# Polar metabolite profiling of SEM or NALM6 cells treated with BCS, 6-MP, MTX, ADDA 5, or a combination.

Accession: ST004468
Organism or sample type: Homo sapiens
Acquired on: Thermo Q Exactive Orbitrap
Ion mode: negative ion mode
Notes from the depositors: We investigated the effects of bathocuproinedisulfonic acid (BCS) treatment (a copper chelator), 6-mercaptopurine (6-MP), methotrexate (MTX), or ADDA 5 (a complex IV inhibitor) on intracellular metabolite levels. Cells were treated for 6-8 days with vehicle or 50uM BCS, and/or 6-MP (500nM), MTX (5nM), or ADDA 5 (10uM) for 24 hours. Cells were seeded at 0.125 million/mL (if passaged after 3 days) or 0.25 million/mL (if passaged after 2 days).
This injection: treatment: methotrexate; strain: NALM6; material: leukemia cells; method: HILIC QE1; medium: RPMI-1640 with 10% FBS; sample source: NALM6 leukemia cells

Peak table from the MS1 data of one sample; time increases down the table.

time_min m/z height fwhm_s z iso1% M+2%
13.01 83.025 5.2e5 26 - - -
13.01 85.030 5.1e5 18 - - -
13.03 161.009 7.7e5 18 - - -
13.03 100.986 4.6e5 15 - - -
13.06 127.004 6.0e6 26 - - -
13.06 337.042 1.1e6 16 1 11 -
13.06 87.009 1.0e6 18 - - -
13.20 319.031 4.5e5 16 1 15 -
13.28 595.994 7.7e5 18 - - -
13.28 373.042 6.7e5 8 1 12 -
13.28 345.058 5.9e5 12 1 14 2
13.31 155.000 5.1e5 11 1 12 -
13.31 251.016 4.7e5 3 - - -
13.33 103.004 5.9e5 8 - - -
13.33 174.017 5.7e5 7 - - -
13.39 80.965 1.2e6 10 - - -
13.39 88.004 1.1e6 15 - - -
13.39 101.025 1.1e6 42 - - -
13.39 95.980 5.2e5 10 - - -
13.44 289.021 7.1e6 16 1 11 2
13.44 110.025 2.0e6 8 - - -
13.52 240.052 5.1e6 8 1 10 -
13.52 306.986 3.4e6 19 1 13 8
13.52 110.025 2.4e6 11 - - -
13.52 216.052 2.3e6 11 1 8 -
13.52 138.020 2.3e6 31 - - -
13.52 342.045 2.1e6 10 1 11 1
13.52 335.063 1.9e6 10 1 14 3
13.52 538.954 9.8e5 13 1 28 11
13.52 273.062 8.5e5 8 1 10 -
13.52 172.062 8.0e5 11 - - -
13.52 146.046 7.6e5 15 - - -
13.52 382.966 6.9e5 10 1 17 9
13.52 284.042 6.3e5 8 1 10 -
13.52 715.944 5.5e5 8 - - -
13.52 124.017 5.3e5 10 - - -
13.52 275.041 4.4e5 10 1 4 -
13.52 196.062 4.3e5 11 - - -
13.55 159.528 1.8e6 10 - - -
13.55 111.009 1.5e6 46 - - -
13.55 155.000 4.9e5 6 - - -
13.58 129.020 4.0e6 11 - - -
13.58 76.970 6.8e5 25 - - -
13.58 95.980 5.1e5 25 - - -
13.66 155.000 5.7e5 8 - - -
13.74 85.030 4.9e5 26 - - -
13.84 319.013 1.4e6 16 1 13 4
13.85 347.026 1.9e6 14 1 12 4
13.85 335.009 1.3e6 14 1 10 -
13.85 155.000 5.4e5 16 - - -
13.90 127.004 2.0e6 15 - - -
14.04 95.980 5.2e5 21 - - -
14.12 80.965 1.2e6 11 - - -
14.12 251.016 1.2e6 20 1 8 -
14.12 101.025 1.1e6 31 - - -
14.12 88.004 1.1e6 31 - - -
14.12 96.970 7.2e5 34 - - -
14.12 74.025 5.2e5 16 - - -
14.12 85.030 4.9e5 21 - - -
14.12 98.025 4.4e5 34 - - -
14.15 128.035 6.8e6 195 - - -
14.15 135.030 6.2e6 57 - - -
14.15 173.104 5.1e6 18 1 6 -
14.15 129.020 4.1e6 23 - - -
14.15 105.019 2.9e6 78 - - -
14.15 127.004 2.1e6 49 - - -
14.15 185.987 1.9e6 41 - - -
14.15 183.113 1.9e6 20 - - -
14.15 131.083 1.3e6 18 - - -
14.15 155.018 6.0e5 18 1 14 -
14.15 155.000 5.9e5 16 - - -
14.15 154.948 5.1e5 65 - - -
14.15 83.025 4.9e5 34 - - -
14.15 138.094 4.3e5 18 - - -
14.18 293.176 9.0e5 27 1 21 -
14.18 76.970 8.2e5 21 - - -
14.18 254.016 5.2e5 17 - - -
14.26 116.929 1.2e6 20 - - -
14.29 335.017 3.2e6 16 1 16 9
14.29 170.010 3.1e6 59 1 6 -
14.29 306.986 3.0e6 16 - - -
14.29 229.977 2.7e6 7 - - -
14.29 442.933 7.0e5 8 1 14 10
14.29 382.966 5.0e5 7 - - -
14.42 129.020 3.5e6 11 - - -
14.42 116.929 1.4e6 13 - - -
14.42 80.965 1.2e6 20 - - -
14.45 254.016 4.5e5 12 - - -
14.48 100.986 4.5e5 11 - - -
14.75 129.020 3.6e6 16 - - -
14.75 88.988 2.3e6 20 - - -
14.75 76.970 7.3e5 46 - - -
14.78 145.014 3.1e6 11 - - -
14.78 116.929 1.4e6 28 - - -
14.91 129.019 3.1e6 8 - - -
14.91 381.971 2.2e6 8 1 12 -
14.91 96.970 6.4e5 46 - - -
14.91 155.000 5.1e5 25 - - -
14.94 80.965 1.1e6 46 - - -
15.07 390.032 1.5e6 13 1 14 3
